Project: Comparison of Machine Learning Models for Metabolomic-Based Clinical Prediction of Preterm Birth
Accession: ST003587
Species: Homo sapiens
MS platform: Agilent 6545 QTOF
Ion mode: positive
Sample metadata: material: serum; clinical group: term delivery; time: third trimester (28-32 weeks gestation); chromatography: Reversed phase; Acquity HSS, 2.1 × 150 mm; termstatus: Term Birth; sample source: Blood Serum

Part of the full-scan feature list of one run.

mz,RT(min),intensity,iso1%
142.976,10.65,6.0e2,-
101.949,10.65,4.8e2,-
296.153,10.66,1.5e3,45
161.096,10.66,1.3e3,-
399.250,10.66,9.6e2,-
316.666,10.66,5.6e2,64
589.900,10.66,6.4e2,-
451.229,10.67,9.7e2,-
259.064,10.67,4.7e2,-
115.964,10.69,1.8e3,-
283.224,10.70,1.8e3,16
693.474,10.70,1.6e3,-
570.867,10.71,1.0e3,-
567.887,10.71,1.0e3,-
320.255,10.71,9.4e2,-
371.276,10.72,6.9e2,-
694.477,10.73,5.5e2,-
570.365,10.73,1.5e3,-
503.354,10.73,5.2e2,-
327.250,10.74,7.1e2,-
450.814,10.75,1.0e3,-
453.292,10.75,2.5e3,16
451.315,10.76,5.1e2,-
397.197,10.77,5.7e2,-
453.794,10.77,1.2e3,-
568.389,10.78,5.1e2,-
883.594,10.79,4.6e2,-
567.349,10.80,1.9e3,30
335.124,10.80,1.1e3,-
117.959,10.81,7.6e2,-
367.187,10.81,1.0e3,32
493.360,10.81,5.6e2,-
548.352,10.82,2.0e3,55
546.375,10.83,5.3e2,-
545.874,10.85,7.6e2,-
409.198,10.85,3.1e3,22
853.583,10.86,4.5e2,-
438.287,10.87,1.1e3,57
643.412,10.87,6.3e2,-
277.213,10.88,5.4e2,-
431.279,10.88,1.9e3,46
311.198,10.88,5.6e2,-
402.263,10.89,5.0e2,-
649.448,10.90,1.2e3,35
314.305,10.90,1.0e3,-
643.914,10.90,5.4e2,-
269.246,10.90,8.8e2,-
428.801,10.90,5.8e2,61
140.068,10.91,5.1e2,-
695.396,10.91,8.8e2,35
465.245,10.92,2.4e3,20
495.292,10.92,2.2e3,23
339.157,10.92,1.1e3,-
839.567,10.92,6.1e2,-
524.363,10.92,5.4e2,-
341.153,10.92,5.2e2,-
526.841,10.92,9.9e2,-
383.203,10.93,5.6e2,-
523.861,10.94,8.4e2,-
363.111,10.94,4.9e2,-
324.216,10.95,2.6e3,18
200.084,10.95,6.5e2,-
526.339,10.96,1.9e3,21
317.114,10.96,6.0e2,-
411.092,10.97,6.4e2,-
205.085,10.98,5.3e2,-
621.399,10.99,7.4e2,-
373.198,10.99,5.0e2,-
354.263,11.01,5.4e2,-
253.143,11.01,4.6e2,-
795.542,11.03,6.9e2,51
353.207,11.04,5.8e2,-
504.326,11.04,1.7e3,-
501.848,11.04,8.3e2,-
621.901,11.04,5.6e2,-
355.244,11.04,5.1e2,-
340.393,11.08,4.9e2,-
504.828,11.09,9.5e2,-
605.422,11.10,5.6e2,-
599.888,11.10,6.2e2,-
409.265,11.11,1.0e3,-
327.249,11.11,7.0e2,-
502.349,11.11,4.5e2,-
283.224,11.12,3.1e3,16
186.584,11.12,4.9e2,-
599.386,11.14,9.0e2,-
751.516,11.18,6.4e2,41
479.835,11.19,6.4e2,-
352.245,11.20,1.4e3,21
361.177,11.20,2.5e3,-
482.313,11.20,1.5e3,62
297.240,11.20,6.6e2,-
577.874,11.21,6.1e2,-
362.179,11.22,6.1e2,-
574.895,11.22,5.0e2,-
581.364,11.23,9.3e2,32
577.373,11.23,9.2e2,-
366.207,11.24,1.4e3,26
313.213,11.25,6.5e2,-
595.380,11.25,4.5e2,-
349.177,11.27,1.3e3,29
391.187,11.28,1.1e3,-
551.354,11.29,4.7e2,-
439.188,11.30,1.6e3,26
385.168,11.30,1.0e3,-
479.261,11.30,9.1e2,-
190.599,11.30,5.5e2,-
507.328,11.30,5.4e2,-
753.437,11.31,8.9e2,45
463.302,11.31,6.0e2,-
509.307,11.31,1.3e3,25
211.112,11.31,8.2e2,-
595.344,11.31,4.9e2,-
409.255,11.32,1.3e3,-
460.300,11.32,1.1e3,-
441.184,11.32,6.4e2,-
419.276,11.32,5.2e2,-
555.360,11.34,9.2e2,-
375.249,11.34,7.1e2,-
341.265,11.34,5.0e2,-
460.801,11.34,5.0e2,-
467.307,11.35,9.9e2,-
555.861,11.36,5.0e2,-
457.822,11.36,4.9e2,-
467.809,11.38,5.4e2,-
552.882,11.40,4.7e2,-
361.177,11.41,2.0e3,25
438.286,11.44,4.9e2,-
313.213,11.44,7.1e2,-
605.422,11.44,5.2e2,-
502.336,11.45,5.1e2,49
350.304,11.45,4.7e2,-
291.228,11.45,6.2e2,-
295.187,11.45,5.7e2,-
327.228,11.46,2.6e3,24
479.260,11.46,2.2e3,23
305.245,11.46,4.7e2,-
561.396,11.46,5.5e2,-
718.472,11.47,8.0e2,-
107.966,11.47,4.5e2,-
745.409,11.47,4.5e2,-
321.239,11.49,1.2e3,-
435.270,11.49,1.0e3,-
325.213,11.50,9.7e2,-
517.370,11.50,5.3e2,-
303.230,11.51,8.4e2,-
595.381,11.51,4.6e2,-
533.347,11.52,7.2e2,-
233.190,11.54,1.2e3,-
438.287,11.54,4.8e2,53
369.427,11.60,1.2e3,-
512.502,11.62,1.8e3,40
425.214,11.65,1.7e3,-
511.334,11.65,6.4e2,-
311.218,11.69,1.7e3,21
493.276,11.72,9.0e2,-
297.240,11.76,2.7e3,18
385.291,11.76,4.5e2,-
341.265,11.76,1.3e3,-
111.117,11.77,1.2e3,-
199.169,11.78,1.7e3,-
371.173,11.78,5.0e2,-
332.279,11.80,7.6e2,-
496.329,11.81,8.3e2,-
489.321,11.82,5.6e2,-
496.830,11.83,4.9e2,-
305.245,11.84,4.9e2,-
124.087,11.87,1.2e3,-
279.231,11.92,5.6e2,-
335.151,11.92,1.6e3,-
566.622,11.92,5.4e2,-
496.362,11.92,5.3e2,-
337.147,11.92,5.3e2,-
473.286,11.94,8.1e2,-
466.533,11.96,8.1e2,43
105.953,11.97,8.1e2,-
311.254,11.98,1.7e3,19
355.281,11.98,1.2e3,-
130.159,12.00,4.8e2,-
374.302,12.01,6.8e2,-
564.606,12.02,9.4e2,40
751.459,12.02,6.2e2,52
509.379,12.02,1.1e3,37
140.068,12.02,6.8e2,-
511.335,12.02,4.5e2,-
540.534,12.03,2.6e3,32
489.353,12.03,1.1e3,33
327.228,12.03,7.6e2,-
531.365,12.03,5.6e2,-
533.380,12.03,5.3e2,-
432.331,12.03,1.2e3,34
527.255,12.03,8.9e2,-
415.304,12.03,8.8e2,-
326.162,12.03,5.6e2,-
226.951,12.04,1.7e3,-
90.976,12.04,9.1e2,-
487.338,12.04,5.1e2,-
461.323,12.04,4.7e2,-
537.339,12.05,7.1e2,-
485.111,12.05,7.0e2,-
